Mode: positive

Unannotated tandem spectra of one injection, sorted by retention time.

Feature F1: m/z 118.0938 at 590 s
105.037 100
114.015 67
114.041 67
97.048 65
96.009 57
72.935 55
104.017 53
106.943 49
109.059 33
113.940 25
115.852 18

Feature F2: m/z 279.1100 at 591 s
149.024 100
176.983 92
219.055 68
197.007 24
158.970 22
183.029 21
194.996 21
220.062 17
95.003 17
125.955 17
159.973 17
153.954 16
136.954 15
174.029 15

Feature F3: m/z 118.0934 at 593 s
107.033 100
105.037 93
97.051 86
91.051 71
99.034 31
107.060 21

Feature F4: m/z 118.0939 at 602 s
112.957 100
114.043 88
98.992 82
90.039 73
91.055 70
105.044 67
103.059 58
94.051 27
106.135 21

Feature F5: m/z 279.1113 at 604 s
219.056 100
149.023 83
176.985 72
148.987 55
153.955 33
201.043 32
194.992 32
255.923 29
177.980 29
179.000 28
118.942 27
160.997 20
173.050 19
216.897 19

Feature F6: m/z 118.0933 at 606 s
96.033 100
96.970 73

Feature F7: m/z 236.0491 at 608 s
176.985 100
125.000 70
194.988 40
193.021 34
133.008 32
116.969 31
234.201 30
217.147 27
103.053 27
149.992 25
174.988 25
187.967 25
120.019 24
124.951 24

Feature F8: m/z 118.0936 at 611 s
105.039 100
108.958 67
106.042 65
98.992 60
115.011 60
88.934 52
90.044 52
104.946 44
72.938 29
98.928 15

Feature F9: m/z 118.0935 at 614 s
107.019 100
114.045 88
111.989 68
111.981 49
113.961 46
88.908 44
108.999 22
101.873 19

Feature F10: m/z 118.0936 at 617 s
105.037 100
118.094 91
111.983 72
87.004 43
102.054 37
88.044 28

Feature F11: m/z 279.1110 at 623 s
176.982 100
149.025 60
219.055 50
201.044 37
220.059 31
153.956 26
221.012 23
136.956 22
183.040 18
171.036 16
173.052 16
194.991 14
205.012 13
188.926 10

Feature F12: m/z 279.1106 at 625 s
149.020 100
176.985 95
219.056 67
153.956 40
201.044 38
118.942 38
149.034 32
130.982 25
173.052 25
194.992 24
220.063 23
154.076 18
236.035 17
150.024 16

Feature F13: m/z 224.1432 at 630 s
93.069 100
165.054 90
91.053 84
121.065 65
120.057 33
103.059 17
166.059 17
84.960 15
105.040 11
164.125 10
214.985 9
119.048 9
122.070 9
157.971 9

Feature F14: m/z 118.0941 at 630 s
118.097 100
113.965 49
105.056 31
104.017 21
94.012 18
107.069 11

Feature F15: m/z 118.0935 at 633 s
100.088 100
92.053 94
104.018 94
75.929 71

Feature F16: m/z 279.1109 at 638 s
149.024 100
219.056 86
176.984 75
194.998 41
197.004 41
173.050 40
163.974 32
205.014 31
154.076 27
121.027 26
150.025 26
220.059 24
177.005 24
118.936 24

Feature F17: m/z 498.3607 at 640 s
199.132 100
463.289 11
109.102 8
481.291 8
133.086 7
331.211 6
327.851 6
200.132 5
243.165 5
387.821 5
375.236 5
375.222 5
287.177 4
406.771 4

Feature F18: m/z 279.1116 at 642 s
176.984 100
219.056 81
149.026 43
153.959 27
148.989 21
183.036 21
158.988 18
135.943 17
231.900 17
196.003 17
178.995 15
236.037 14
148.958 14
141.068 13

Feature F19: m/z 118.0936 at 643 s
105.036 100
83.930 49
106.020 45
111.983 43
99.012 36
75.927 18
115.054 16
94.966 12

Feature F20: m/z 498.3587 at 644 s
199.133 100
331.211 14
200.136 10
109.101 9
463.278 9
199.153 7
375.236 6
463.301 6
269.171 4
243.164 4
106.045 3
357.239 3
336.033 2
155.133 2

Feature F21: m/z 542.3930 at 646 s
199.132 100
200.138 23
199.153 18
507.326 10
508.320 9
331.215 9
123.048 8
133.084 8
243.158 8
177.112 7
375.249 7
513.994 6
151.151 6
331.238 6

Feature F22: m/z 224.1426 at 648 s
165.055 100
93.070 74
121.065 50
91.054 29
224.141 25
121.076 17
166.055 14
119.048 13
79.053 13
92.056 12
119.057 11
165.076 11
103.056 10
93.090 8

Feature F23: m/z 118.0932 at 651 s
97.009 100
111.983 85
115.055 77
105.037 72
113.964 67
115.962 49
90.952 44
104.979 21

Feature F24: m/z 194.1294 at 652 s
135.044 100
107.046 50
136.046 27
107.056 23
133.061 15
135.056 15
135.065 14
105.070 14
108.052 12
107.957 9
136.983 9
97.052 9
79.058 9
106.078 8

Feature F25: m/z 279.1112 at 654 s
176.984 100
149.023 79
219.057 54
158.973 31
194.996 19
203.022 19
178.998 16
107.950 15
170.023 15
257.912 15
173.048 14
150.979 14
135.947 13
171.039 13

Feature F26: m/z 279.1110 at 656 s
149.021 100
176.989 52
177.981 45
219.052 42
136.954 39
201.043 39
173.048 38
173.059 20
107.949 20
125.963 19
149.037 19
179.001 18
239.050 18
226.884 18

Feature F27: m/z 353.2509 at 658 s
280.912 100
287.917 96
287.903 85
244.105 78
153.021 74
160.006 72
223.077 72
266.957 72
130.931 70
196.926 70
268.882 70
311.119 70
176.984 67
219.878 67

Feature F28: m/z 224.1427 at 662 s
165.053 100
93.069 96
91.055 26
103.057 24
121.061 22
121.083 15
95.056 13
79.054 10
135.044 9
168.985 8
153.020 7
92.069 7
119.055 7
134.067 7

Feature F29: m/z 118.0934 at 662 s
88.932 100
108.035 98
100.110 69

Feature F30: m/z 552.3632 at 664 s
184.073 100
86.097 12
104.110 12
125.001 8
412.206 7
550.656 7
369.255 7
351.252 6
504.355 6
305.111 6
87.099 5
437.172 5
439.790 5
353.907 5

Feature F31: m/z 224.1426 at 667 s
165.055 100
121.064 29
93.068 27
91.056 23
119.047 15
121.074 11
93.076 11
136.958 9
181.068 7
107.052 6
164.076 6
116.988 6
141.017 6
165.007 6

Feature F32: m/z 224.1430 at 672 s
165.055 100
93.070 78
91.053 51
121.068 28
166.060 28
122.068 16
77.037 13
163.033 10
148.962 10
160.071 8
82.038 8
103.053 8
206.054 8
107.044 7

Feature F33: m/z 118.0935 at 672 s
96.039 100
98.985 88
114.044 88
115.980 74

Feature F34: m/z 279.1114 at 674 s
149.021 100
176.984 95
219.056 80
194.997 65
279.114 49
133.022 36
153.953 35
177.993 31
236.033 31
203.003 28
178.999 26
202.049 24
128.063 22
145.967 22

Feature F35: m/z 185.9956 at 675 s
148.960 100
116.971 78
84.959 64
132.971 39
118.968 30
119.032 28
184.079 27
158.121 26
164.991 25
134.963 25
149.128 25
150.970 25
114.955 22
121.964 22

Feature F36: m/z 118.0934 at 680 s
97.008 100
105.017 88
76.933 56

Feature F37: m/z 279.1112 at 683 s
219.057 100
176.989 79
153.952 71
177.978 47
177.982 41
149.027 40
201.041 39
149.018 37
177.975 36
154.074 30
238.051 27
149.983 24
150.025 24
162.969 23

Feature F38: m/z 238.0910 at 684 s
92.046 100
121.039 99
202.062 97
167.060 91
221.048 75
221.023 63
130.057 60
220.069 53
120.930 51
171.001 51
125.019 50
148.981 50
150.053 50
107.038 49

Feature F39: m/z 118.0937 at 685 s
105.037 100
86.060 78
72.942 53

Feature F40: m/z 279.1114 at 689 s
219.057 100
149.026 72
176.985 72
203.000 47
136.951 34
135.948 26
201.042 25
236.033 25
167.032 24
120.955 21
148.987 21
150.029 19
153.958 17
158.976 16

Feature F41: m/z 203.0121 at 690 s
84.961 100
152.982 40
149.978 33
150.990 32
102.969 28
146.001 25
72.941 25
101.966 25
108.961 25
115.054 24
132.981 24
161.109 24
109.073 22
177.954 22

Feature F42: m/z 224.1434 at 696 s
165.053 100
93.070 87
91.053 64
121.064 38
155.975 19
163.036 15
79.053 13
93.082 12
166.061 12
118.038 12
164.043 9
182.048 8
94.070 8
103.053 8

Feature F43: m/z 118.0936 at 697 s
105.042 100
115.972 85
113.968 72
106.941 59
112.965 59
104.901 54
92.954 26

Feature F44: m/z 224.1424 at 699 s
165.056 100
91.053 73
93.071 51
121.063 40
119.049 26
165.041 14
132.959 13
149.050 10
78.998 8
114.975 8
165.084 8
180.175 8
103.060 8
126.925 8

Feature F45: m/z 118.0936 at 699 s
105.037 100
106.939 94
94.941 54

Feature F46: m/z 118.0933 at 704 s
87.003 100
115.973 85
88.928 82
114.986 82
83.929 62
113.964 44
77.008 35
102.054 26
114.005 26

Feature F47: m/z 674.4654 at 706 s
185.097 100
230.092 10
186.103 10
178.124 8
338.835 6
89.054 5
379.017 5
581.834 5
185.026 4
656.717 4
398.854 4
411.801 4
454.848 4
532.929 4

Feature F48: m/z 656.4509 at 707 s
612.416 100
535.327 50
639.338 49
573.804 48
638.332 46
656.444 39
612.501 39
614.420 39
155.117 32
221.140 32
266.982 32
448.958 32
520.743 32
125.101 30

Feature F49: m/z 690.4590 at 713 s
201.091 100
183.080 35
646.412 12
118.087 11
202.095 10
246.090 10
646.422 9
629.420 9
628.406 7
647.415 6
203.092 5
168.058 4
245.084 4
184.089 4

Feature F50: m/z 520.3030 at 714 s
335.256 100
184.073 32
336.261 21
81.070 14
335.276 14
109.098 12
190.969 12
335.301 11
384.983 11
457.153 11
345.075 10
492.237 10
378.052 10
282.883 9

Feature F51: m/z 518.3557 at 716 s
335.261 100
391.100 32
296.947 27
184.072 24
290.809 24
372.909 23
214.034 21
335.912 21
102.057 20
452.817 20
79.054 19
120.046 19
261.238 19
265.067 19

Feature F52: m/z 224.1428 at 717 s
165.055 100
93.069 49
91.053 43
121.065 25
166.057 25
119.052 17
92.055 11
165.076 10
163.033 10
103.053 10
122.058 9
207.031 9
169.038 8
149.044 6

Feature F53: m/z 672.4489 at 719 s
628.417 100
610.411 67
629.414 55
118.087 22
143.029 20
611.416 19
628.460 14
610.441 11
552.340 10
253.165 10
596.387 10
202.104 9
191.112 9
211.112 9

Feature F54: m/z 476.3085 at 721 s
335.259 100
304.267 20
336.269 20
371.255 20
150.983 18
395.242 16
335.236 15
371.795 15
381.136 15
415.883 15
443.213 14
218.946 14
458.040 14
254.234 13

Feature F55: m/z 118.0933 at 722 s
105.040 100
96.013 74
110.987 60
106.042 36
85.888 29
72.062 14

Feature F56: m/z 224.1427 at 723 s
165.057 100
93.070 90
91.055 75
121.064 63
166.061 24
103.051 24
92.062 19
93.085 17
79.052 16
179.978 14
105.044 13
209.011 13
163.035 11
159.961 10

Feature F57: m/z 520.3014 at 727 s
335.258 100
261.222 27
415.223 21
336.259 20
93.069 13
518.326 12
502.259 10
135.116 9
461.249 8
173.019 8
260.049 8
348.256 7
444.822 7
243.212 7

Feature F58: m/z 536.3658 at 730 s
184.072 100
518.326 76
351.251 22
519.318 19
534.323 16
125.001 12
104.107 10
519.337 9
518.382 6
351.272 5
86.096 5
173.025 5
492.900 5
518.440 5

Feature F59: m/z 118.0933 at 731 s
118.091 100
105.039 29
114.041 25
113.961 12
69.997 5
75.947 5

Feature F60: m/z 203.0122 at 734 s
84.958 100
150.982 42
135.969 41
116.974 38
180.046 29
118.953 26
157.070 26
159.982 26
108.964 25
132.868 25
156.984 25
162.011 25
127.109 24
131.973 24

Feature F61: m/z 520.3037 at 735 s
335.255 100
476.322 41
261.220 33
477.327 22
336.264 21
336.253 21
98.983 20
93.070 13
106.045 13
415.220 12
147.115 11
348.254 11
476.374 11
173.127 10

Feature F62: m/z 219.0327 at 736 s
176.982 100
195.000 42
162.968 25
88.970 23
132.993 23
118.940 23
155.979 22
177.010 19
120.955 18
149.971 17
113.958 17
178.089 17
191.020 16
134.980 16

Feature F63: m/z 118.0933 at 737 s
106.011 100
105.044 80
114.043 73
92.952 63
111.989 53
95.947 43

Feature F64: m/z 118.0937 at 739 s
96.003 100
105.036 86
109.067 86
95.964 78
115.939 78
111.994 69

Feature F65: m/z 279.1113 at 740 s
219.053 100
176.986 63
149.020 49
255.914 30
219.088 23
173.053 23
132.998 22
163.976 21
178.975 20
141.071 19
203.003 18
121.043 18
240.911 16
141.007 15

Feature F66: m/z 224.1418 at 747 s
149.022 100
165.055 99
91.054 73
93.069 58
121.064 35
121.075 21
94.072 16
224.146 15
119.048 15
117.975 10
144.995 9
116.971 9
155.974 9
165.095 8

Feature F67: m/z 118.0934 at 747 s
96.096 100
97.010 88
112.047 84
96.006 79
111.983 72
95.009 70
87.018 65
88.947 63
90.950 58
96.971 58

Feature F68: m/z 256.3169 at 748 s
226.184 100
256.319 70
176.986 68
210.923 67
251.908 47
144.177 40
168.973 37
252.910 37
115.962 37
216.002 34
249.914 32
253.912 32
209.007 27
240.085 25

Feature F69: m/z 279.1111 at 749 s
149.022 100
219.053 88
176.983 47
255.915 21
116.961 16
252.914 16
173.050 16
178.973 15
230.163 13
193.979 12
256.890 12
167.033 11
231.999 11
239.061 11

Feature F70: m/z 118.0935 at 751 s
108.036 100
113.979 72
74.937 70
76.934 70
92.051 57
89.937 38

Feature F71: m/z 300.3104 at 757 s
270.286 100
282.279 93
282.290 74
280.258 71
254.884 67
254.928 53
133.098 50
184.212 50
231.903 50
151.152 47
171.969 44
219.881 44
250.245 44
254.288 44

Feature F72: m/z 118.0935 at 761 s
105.040 100
96.127 55
111.968 37
113.961 31
74.022 27
96.093 9

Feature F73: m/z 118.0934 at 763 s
116.053 100
88.028 37

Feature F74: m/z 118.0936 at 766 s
97.016 100
92.952 85
113.964 79
86.097 68
75.925 56

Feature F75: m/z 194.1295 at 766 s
135.045 100
107.047 39
105.071 30
133.063 27
95.049 19
192.138 18
136.052 15
108.047 12
169.952 9
153.107 8
172.948 7
137.049 7
140.955 7
152.061 7

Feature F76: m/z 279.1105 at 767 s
149.023 100
219.056 70
176.981 47
121.033 27
183.036 24
149.985 22
150.022 21
219.071 21
205.013 18
171.034 17
225.881 16
196.887 12
91.052 12
133.018 12

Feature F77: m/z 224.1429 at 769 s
165.054 100
121.053 71
91.054 62
121.064 62
93.056 54
93.069 54
120.042 38
92.048 31
94.045 27
94.064 26
166.054 19
196.100 17
79.053 17
195.093 17

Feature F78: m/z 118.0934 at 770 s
71.928 100
113.960 67
73.973 33

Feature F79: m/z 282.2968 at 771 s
231.910 100
261.894 95
226.898 89
226.888 73
259.891 69
124.037 66
256.885 66
280.091 65
279.090 58
228.920 55
141.073 53
209.942 53
251.894 53
136.951 52

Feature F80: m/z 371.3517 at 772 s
268.263 100
269.265 25
268.285 11
268.302 4
269.036 3
117.954 3
81.076 3
228.989 2
324.894 2
355.066 2
135.129 2
192.915 2
263.912 2
96.052 2

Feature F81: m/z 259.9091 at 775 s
176.982 100
253.905 87
132.992 53
219.038 44
252.910 41
230.894 38
84.959 36
176.998 35
91.026 34
103.947 33
144.991 33
229.928 32
135.058 28
149.984 28

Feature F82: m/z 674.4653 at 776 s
246.088 100
202.100 85
638.395 71
201.093 64
576.401 40
594.409 38
184.090 38
630.422 35
595.414 28
143.026 21
612.430 20
169.068 18
639.403 17
183.081 16

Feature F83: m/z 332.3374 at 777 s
314.300 100
286.882 86
285.890 71
296.308 66
192.908 60
218.869 52
218.885 52
219.879 48
239.890 48
296.292 48
249.925 45
226.873 42
288.878 42
173.007 40

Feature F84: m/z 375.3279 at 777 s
207.114 100
249.160 39
179.088 39
221.132 29
251.185 25
193.096 25
195.113 23
258.882 23
258.969 22
250.171 20
207.862 18
352.799 18
219.144 17
225.905 17

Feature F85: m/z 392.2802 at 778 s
276.268 100
376.309 100
375.294 56
149.024 51
223.143 49
347.914 46
375.319 43
251.190 42
367.196 42
226.900 41
347.931 34
122.096 32
288.883 32
292.888 32

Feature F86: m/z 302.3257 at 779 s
284.294 100
285.300 25
240.268 17
284.329 11
95.092 10
267.285 9
203.879 9
113.062 9
209.892 8
266.284 8
254.273 7
239.886 7
181.934 7
171.129 7

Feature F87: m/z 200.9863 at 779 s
133.974 100
84.959 53
132.954 36
132.996 36
132.964 33
148.982 33
114.960 24
151.974 24
177.952 23
158.975 22
129.978 21
133.874 21
138.992 21
146.975 21

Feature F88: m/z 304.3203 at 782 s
91.054 100
212.239 80
113.058 25
113.068 21
230.889 18
284.293 18
284.318 16
210.931 14
148.962 13
253.873 11
285.297 11
297.922 10
271.204 10
112.000 8

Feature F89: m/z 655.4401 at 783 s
610.405 100
611.406 48
143.027 28
612.410 16
533.301 14
173.096 13
521.309 12
189.087 12
313.111 12
118.086 11
331.118 11
202.109 10
410.327 9
225.124 9

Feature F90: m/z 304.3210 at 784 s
212.236 100
91.055 71
200.881 22
92.057 21
113.064 20
113.059 18
213.239 18
230.866 18
246.936 15
279.899 15
269.921 15
174.900 14
264.838 12
264.967 12

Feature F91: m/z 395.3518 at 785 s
351.838 100
347.895 51
155.013 45
371.845 38
277.037 37
331.814 36
367.202 36
267.903 35
115.086 29
225.162 26
105.039 25
211.941 25
231.000 25
325.200 25
